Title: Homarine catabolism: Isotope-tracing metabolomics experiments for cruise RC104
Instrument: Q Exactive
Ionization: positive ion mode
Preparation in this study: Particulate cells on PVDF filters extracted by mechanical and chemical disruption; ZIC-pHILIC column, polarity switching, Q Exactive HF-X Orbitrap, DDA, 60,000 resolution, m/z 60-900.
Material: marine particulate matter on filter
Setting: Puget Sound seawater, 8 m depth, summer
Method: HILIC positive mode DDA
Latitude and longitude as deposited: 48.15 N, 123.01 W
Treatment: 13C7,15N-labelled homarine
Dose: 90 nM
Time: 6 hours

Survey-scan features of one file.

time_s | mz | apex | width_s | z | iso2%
998 | 101.035 | 8.4e3 | 56 | - | -
998 | 199.169 | 7.9e3 | 60 | - | -
998 | 279.001 | 7.1e3 | 17 | - | -
998 | 542.940 | 7.0e3 | 7 | - | -
1000 | 196.093 | 1.1e4 | 23 | - | -
1000 | 102.536 | 1.1e4 | 160 | - | -
1000 | 166.073 | 8.9e3 | 20 | - | -
1000 | 226.180 | 7.3e3 | 26 | - | -
1000 | 119.036 | 6.5e3 | 8 | - | -
1002 | 159.113 | 2.2e4 | 27 | - | -
1002 | 179.162 | 7.0e3 | 8 | - | -
1002 | 117.114 | 6.7e3 | 13 | - | -
1004 | 168.050 | 8.8e3 | 149 | - | -
1004 | 453.974 | 7.2e3 | 39 | - | -
1005 | 112.051 | 7.1e3 | 37 | - | -
1007 | 281.935 | 1.7e4 | 106 | - | -
1007 | 159.061 | 6.8e3 | 37 | - | -
1008 | 135.047 | 1.6e4 | 22 | - | -
1008 | 141.113 | 7.0e3 | 14 | - | -
1008 | 104.037 | 6.8e3 | 22 | - | -
1008 | 248.984 | 6.8e3 | 46 | - | -
1009 | 181.048 | 2.0e4 | 30 | - | -
1009 | 180.073 | 1.1e4 | 27 | - | -
1009 | 179.064 | 8.2e3 | 63 | - | -
1011 | 88.089 | 8.7e3 | 38 | - | -
1011 | 215.974 | 8.1e3 | 32 | - | -
1012 | 120.033 | 8.3e3 | 85 | - | -
1014 | 218.975 | 2.0e4 | 59 | - | -
1014 | 142.048 | 1.4e4 | 27 | - | -
1014 | 105.074 | 9.2e3 | 14 | - | -
1014 | 160.023 | 8.2e3 | 127 | - | -
1014 | 178.122 | 7.9e3 | 32 | - | -
1015 | 159.016 | 7.1e3 | 8 | - | -
1015 | 240.986 | 6.7e3 | 17 | - | -
1017 | 165.147 | 6.7e3 | 11 | - | -
1017 | 339.926 | 6.5e3 | 17 | - | -
1018 | 198.962 | 8.2e3 | 18 | - | -
1018 | 181.163 | 7.4e3 | 39 | - | -
1019 | 175.123 | 7.2e3 | 56 | - | -
1019 | 221.987 | 6.5e3 | 10 | - | -
1021 | 96.045 | 8.7e3 | 21 | - | -
1021 | 390.939 | 8.5e3 | 14 | - | -
1021 | 112.087 | 7.7e3 | 13 | - | -
1021 | 166.073 | 6.8e3 | 15 | - | -
1021 | 276.964 | 6.6e3 | 16 | - | -
1022 | 285.004 | 8.5e3 | 8 | - | -
1022 | 229.199 | 8.1e3 | 27 | - | -
1022 | 101.035 | 8.0e3 | 18 | - | -
1022 | 165.051 | 7.3e3 | 22 | - | -
1023 | 163.075 | 8.7e3 | 17 | - | -
1023 | 150.027 | 7.3e3 | 48 | - | -
1023 | 81.521 | 7.1e3 | 15 | - | -
1023 | 223.050 | 6.7e3 | 11 | - | -
1025 | 99.092 | 7.6e3 | 42 | - | -
1026 | 319.115 | 8.9e3 | 76 | - | -
1026 | 226.180 | 7.9e3 | 16 | - | -
1026 | 123.065 | 7.3e3 | 29 | - | -
1028 | 239.976 | 8.6e3 | 45 | - | -
1028 | 208.170 | 8.6e3 | 7 | - | -
1028 | 129.102 | 7.2e3 | 18 | - | -
1029 | 97.085 | 1.0e4 | 84 | - | -
1029 | 217.007 | 9.6e3 | 72 | - | -
1029 | 106.053 | 7.5e3 | 25 | - | -
1031 | 119.036 | 7.3e3 | 25 | - | -
1031 | 142.123 | 7.0e3 | 32 | - | -
1032 | 122.688 | 1.1e4 | 74 | - | -
1032 | 224.987 | 8.9e3 | 89 | - | -
1032 | 345.941 | 8.0e3 | 75 | - | -
1032 | 254.965 | 7.2e3 | 14 | - | -
1032 | 213.281 | 6.9e3 | 18 | - | -
1035 | 340.960 | 8.1e3 | 22 | - | -
1036 | 123.055 | 9.1e3 | 49 | - | -
1036 | 498.950 | 6.9e3 | 34 | - | -
1038 | 160.003 | 7.2e3 | 24 | - | -
1038 | 329.964 | 7.1e3 | 50 | - | -
1039 | 197.017 | 2.7e4 | 387 | - | -
1039 | 313.143 | 1.2e4 | 333 | - | -
1039 | 243.207 | 9.4e3 | 84 | - | -
1039 | 269.974 | 7.9e3 | 11 | - | -
1039 | 226.024 | 6.9e3 | 11 | - | -
1040 | 290.269 | 9.1e3 | 61 | - | -
1040 | 158.986 | 8.7e3 | 82 | - | -
1040 | 140.017 | 7.8e3 | 15 | - | -
1040 | 149.117 | 7.0e3 | 25 | - | -
1040 | 99.988 | 6.8e3 | 25 | - | -
1040 | 109.076 | 6.8e3 | 5 | - | -
1042 | 182.034 | 9.7e3 | 27 | - | -
1042 | 142.003 | 7.5e3 | 99 | - | -
1042 | 418.952 | 7.1e3 | 13 | - | -
1042 | 98.985 | 6.8e3 | 45 | - | -
1043 | 103.087 | 7.9e3 | 59 | - | -
1044 | 236.074 | 1.2e4 | 25 | - | -
1044 | 141.113 | 7.0e3 | 11 | - | -
1044 | 309.954 | 6.7e3 | 14 | - | -
1047 | 132.966 | 8.3e3 | 11 | - | -
1047 | 121.973 | 6.8e3 | 13 | - | -
1049 | 101.028 | 8.1e3 | 29 | - | -
1049 | 304.937 | 8.1e3 | 95 | - | -
1049 | 256.987 | 7.8e3 | 32 | - | -
1049 | 244.934 | 7.1e3 | 43 | - | -
1049 | 176.025 | 6.5e3 | 12 | - | -
1050 | 453.974 | 9.7e3 | 19 | - | -
1050 | 73.077 | 8.6e3 | 11 | - | -
1051 | 87.056 | 7.6e3 | 11 | - | -
1051 | 304.977 | 6.6e3 | 18 | - | -
1053 | 261.946 | 8.9e3 | 125 | - | -
1053 | 117.066 | 8.3e3 | 36 | - | -
1053 | 166.073 | 7.7e3 | 17 | - | -
1054 | 198.009 | 2.4e4 | 28 | - | -
1054 | 105.043 | 1.7e4 | 38 | - | -
1054 | 212.986 | 1.7e4 | 173 | - | -
1054 | 135.047 | 9.3e3 | 22 | - | -
1054 | 438.997 | 8.2e3 | 112 | - | -
1054 | 165.147 | 8.1e3 | 29 | - | -
1054 | 163.075 | 7.8e3 | 21 | - | -
1054 | 222.112 | 7.4e3 | 27 | - | -
1054 | 88.089 | 7.1e3 | 34 | - | -
1054 | 178.082 | 6.9e3 | 36 | - | -
1054 | 161.999 | 6.5e3 | 18 | - | -
1056 | 172.116 | 1.0e4 | 252 | - | -
1057 | 175.123 | 7.1e3 | 36 | - | -
1057 | 88.088 | 7.1e3 | 31 | - | -
1058 | 195.088 | 7.1e3 | 55 | - | -
1060 | 141.006 | 1.0e4 | 55 | - | -
1060 | 101.035 | 9.1e3 | 93 | - | -
1060 | 167.043 | 7.3e3 | 77 | - | -
1060 | 225.980 | 6.8e3 | 17 | - | -
1061 | 115.060 | 8.9e3 | 10 | - | -
1061 | 109.076 | 8.4e3 | 14 | - | -
1061 | 109.101 | 8.0e3 | 45 | - | -
1061 | 197.128 | 7.4e3 | 10 | - | -
1061 | 141.113 | 7.0e3 | 13 | - | -
1063 | 390.939 | 6.6e3 | 26 | - | -
1064 | 340.960 | 7.6e3 | 14 | - | -
1064 | 517.891 | 7.1e3 | 22 | - | -
1064 | 91.543 | 6.8e3 | 10 | - | -
1064 | 420.332 | 6.6e3 | 18 | - | -
1065 | 116.127 | 2.6e4 | 548 | - | -
1065 | 289.958 | 7.4e3 | 10 | - | -
1067 | 118.123 | 7.9e3 | 70 | - | -
1067 | 178.123 | 7.5e3 | 25 | - | -
1067 | 150.027 | 7.3e3 | 24 | - | -
1067 | 181.163 | 7.0e3 | 35 | - | -
1067 | 345.916 | 6.8e3 | 21 | - | -
1068 | 165.064 | 4.4e4 | 126 | - | -
1068 | 140.017 | 7.4e3 | 26 | - | -
1070 | 229.199 | 8.1e3 | 84 | - | -
1070 | 193.134 | 7.7e3 | 22 | - | -
1070 | 254.999 | 6.8e3 | 17 | - | -
1071 | 255.962 | 9.2e3 | 15 | - | -
1071 | 168.050 | 8.3e3 | 31 | - | -
1071 | 181.994 | 7.1e3 | 18 | - | -
1071 | 101.028 | 7.1e3 | 11 | - | -
1071 | 257.920 | 6.9e3 | 5 | - | -
1071 | 229.950 | 6.8e3 | 13 | - | -
1071 | 132.966 | 6.6e3 | 11 | - | -
1072 | 221.987 | 6.7e3 | 28 | - | -
1074 | 142.048 | 1.3e4 | 39 | - | -
1074 | 324.217 | 8.8e3 | 76 | - | -
1075 | 418.951 | 7.9e3 | 24 | - | -
1075 | 112.087 | 7.1e3 | 18 | - | -
1077 | 183.033 | 7.2e3 | 35 | - | -
1078 | 115.059 | 9.4e3 | 42 | - | -
1078 | 100.051 | 7.2e3 | 13 | - | -
1078 | 211.108 | 6.6e3 | 20 | - | -
1079 | 198.009 | 2.3e4 | 41 | - | -
1081 | 91.543 | 8.8e3 | 17 | - | -
1081 | 121.973 | 7.1e3 | 24 | - | -
1081 | 203.955 | 7.0e3 | 51 | - | -
1081 | 122.970 | 6.9e3 | 31 | - | -
1082 | 182.034 | 9.6e3 | 35 | - | -
1082 | 88.089 | 8.1e3 | 24 | - | -
1083 | 290.269 | 9.0e3 | 54 | - | -
1083 | 174.001 | 7.5e3 | 48 | - | -
1083 | 120.033 | 7.4e3 | 25 | - | -
1086 | 187.108 | 4.2e4 | 326 | - | -
1086 | 81.521 | 9.9e3 | 24 | - | -
1086 | 252.144 | 9.8e3 | 81 | - | -
1088 | 136.062 | 1.4e4 | 25 | - | -
1088 | 223.050 | 7.3e3 | 6 | - | -
1088 | 229.072 | 6.6e3 | 10 | - | -
1089 | 141.006 | 1.2e4 | 28 | - | -
1089 | 97.040 | 9.6e3 | 128 | - | -
1089 | 138.055 | 8.3e3 | 7 | - | -
1089 | 73.077 | 7.8e3 | 14 | - | -
1091 | 268.977 | 9.6e3 | 20 | - | -
1091 | 105.074 | 9.5e3 | 159 | - | -
1091 | 498.950 | 9.1e3 | 57 | - | -
1091 | 88.088 | 8.6e3 | 24 | - | -
1091 | 98.985 | 7.8e3 | 57 | - | -
1091 | 121.019 | 7.7e3 | 35 | - | -
1092 | 283.954 | 7.4e3 | 54 | - | -
1092 | 298.947 | 6.8e3 | 20 | - | -
1093 | 254.965 | 6.9e3 | 21 | - | -
1095 | 187.126 | 7.5e3 | 163 | - | -
1095 | 100.051 | 6.5e3 | 10 | - | -
1096 | 123.394 | 9.9e3 | 226 | - | -
1096 | 183.033 | 8.0e3 | 51 | - | -
1096 | 221.987 | 7.3e3 | 16 | - | -
1098 | 358.201 | 1.1e4 | 159 | - | -
